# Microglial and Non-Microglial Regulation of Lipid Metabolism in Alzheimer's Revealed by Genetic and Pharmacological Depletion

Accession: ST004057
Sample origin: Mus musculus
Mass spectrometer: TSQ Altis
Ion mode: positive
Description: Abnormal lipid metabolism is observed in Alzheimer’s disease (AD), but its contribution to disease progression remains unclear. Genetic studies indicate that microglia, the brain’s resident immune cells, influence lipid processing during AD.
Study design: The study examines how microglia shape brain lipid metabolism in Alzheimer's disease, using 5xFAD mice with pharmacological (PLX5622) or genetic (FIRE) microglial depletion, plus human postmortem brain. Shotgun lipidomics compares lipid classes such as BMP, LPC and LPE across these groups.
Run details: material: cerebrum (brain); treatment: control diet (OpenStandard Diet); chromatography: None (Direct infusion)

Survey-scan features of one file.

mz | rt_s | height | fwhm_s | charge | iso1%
937.2 | 78 | 2.6e5 | 11 | - | -
971.6 | 78 | 2.5e5 | 22 | - | -
963.6 | 78 | 2.4e5 | 7 | - | -
921.5 | 78 | 2.4e5 | 56 | - | -
986.9 | 78 | 2.3e5 | 22 | - | -
905.2 | 78 | 2.2e5 | 14 | - | -
647.0 | 78 | 2.1e5 | 17 | - | -
949.3 | 78 | 2.1e5 | 3 | - | -
616.6 | 78 | 1.7e5 | 5 | - | -
619.9 | 78 | 1.3e5 | 15 | - | -
750.7 | 79 | 7.2e5 | 10 | - | -
875.9 | 79 | 2.4e5 | 10 | - | -
643.5 | 79 | 2.0e5 | 8 | - | -
645.1 | 79 | 1.7e5 | 16 | - | -
666.0 | 79 | 1.4e5 | 5 | - | -
826.9 | 79 | 3.9e5 | 23 | - | -
968.8 | 79 | 3.4e5 | 52 | - | -
913.1 | 79 | 2.9e5 | 16 | - | -
947.1 | 79 | 2.4e5 | 30 | - | -
611.4 | 79 | 1.9e5 | 19 | - | -
633.1 | 79 | 1.9e5 | 8 | - | -
605.1 | 79 | 1.8e5 | 5 | - | -
658.0 | 79 | 1.3e5 | 7 | - | -
972.5 | 80 | 2.7e5 | 44 | - | -
998.4 | 80 | 2.6e5 | 42 | - | -
825.9 | 80 | 2.6e5 | 10 | - | -
882.6 | 80 | 2.5e5 | 10 | - | -
942.7 | 80 | 2.4e5 | 13 | - | -
924.9 | 80 | 2.3e5 | 12 | - | -
938.9 | 80 | 2.1e5 | 22 | - | -
702.9 | 80 | 1.5e5 | 14 | - | -
690.5 | 81 | 3.1e5 | 19 | - | -
886.5 | 81 | 2.9e5 | 14 | - | -
873.6 | 81 | 2.8e5 | 22 | - | -
874.9 | 81 | 2.8e5 | 41 | - | -
966.2 | 81 | 2.6e5 | 62 | - | -
931.1 | 81 | 2.5e5 | 10 | - | -
950.6 | 81 | 2.3e5 | 12 | - | -
967.8 | 81 | 2.3e5 | 6 | - | -
689.7 | 81 | 2.1e5 | 7 | - | -
656.6 | 81 | 1.6e5 | 14 | - | -
691.3 | 82 | 4.0e5 | 73 | - | -
946.0 | 82 | 3.3e5 | 18 | - | -
859.4 | 82 | 2.8e5 | 12 | - | -
885.2 | 82 | 2.6e5 | 14 | - | -
894.6 | 82 | 2.6e5 | 11 | - | -
924.7 | 82 | 2.5e5 | 39 | - | -
970.9 | 82 | 2.4e5 | 18 | - | -
957.4 | 82 | 2.4e5 | 16 | - | -
932.5 | 82 | 2.4e5 | 22 | - | -
939.6 | 82 | 2.3e5 | 39 | - | -
902.0 | 82 | 2.1e5 | 14 | - | -
909.3 | 82 | 2.0e5 | 5 | - | -
960.7 | 83 | 3.1e5 | 16 | - | -
603.5 | 83 | 2.5e5 | 54 | - | -
917.9 | 83 | 2.4e5 | 38 | - | -
647.2 | 83 | 1.9e5 | 7 | - | -
660.8 | 83 | 1.9e5 | 10 | - | -
617.2 | 83 | 1.7e5 | 14 | - | -
628.2 | 83 | 1.7e5 | 11 | - | -
614.8 | 83 | 1.7e5 | 15 | - | -
648.0 | 83 | 1.5e5 | 7 | - | -
949.0 | 83 | 1.2e5 | 3 | - | -
690.8 | 83 | 2.9e5 | 24 | - | -
918.8 | 83 | 2.8e5 | 20 | - | -
687.3 | 83 | 2.8e5 | 17 | - | -
990.3 | 83 | 2.6e5 | 7 | - | -
917.5 | 83 | 2.1e5 | 40 | - | -
663.4 | 83 | 2.0e5 | 51 | - | -
963.9 | 83 | 2.0e5 | 9 | - | -
711.8 | 84 | 2.7e5 | 10 | - | -
975.7 | 84 | 2.4e5 | 21 | - | -
666.1 | 84 | 2.1e5 | 6 | - | -
928.1 | 84 | 2.0e5 | 9 | - | -
659.2 | 84 | 1.6e5 | 10 | - | -
718.7 | 85 | 3.5e5 | 10 | 1 | 62
730.2 | 85 | 3.4e5 | 10 | - | -
944.0 | 85 | 2.2e5 | 6 | - | -
889.4 | 85 | 2.1e5 | 16 | - | -
992.4 | 85 | 2.0e5 | 7 | 1 | 73
824.4 | 86 | 5.7e5 | 4 | - | -
907.5 | 86 | 2.3e5 | 10 | - | -
660.4 | 86 | 1.9e5 | 25 | - | -
997.9 | 86 | 1.6e5 | 6 | - | -
671.1 | 86 | 1.5e5 | 19 | - | -
626.4 | 86 | 1.4e5 | 13 | - | -
710.3 | 87 | 1.1e6 | 8 | - | -
623.8 | 87 | 1.8e5 | 6 | - | -
609.9 | 87 | 1.6e5 | 18 | - | -
937.8 | 87 | 2.7e5 | 27 | - | -
994.2 | 87 | 2.6e5 | 15 | - | -
729.0 | 87 | 2.5e5 | 15 | - | -
929.0 | 87 | 2.4e5 | 9 | - | -
941.2 | 87 | 2.3e5 | 8 | - | -
661.6 | 87 | 2.2e5 | 19 | 1 | 67
603.9 | 87 | 1.8e5 | 3 | - | -
894.5 | 88 | 3.1e5 | 12 | - | -
897.4 | 88 | 3.0e5 | 9 | - | -
976.8 | 88 | 2.4e5 | 37 | - | -
881.2 | 88 | 2.2e5 | 10 | - | -
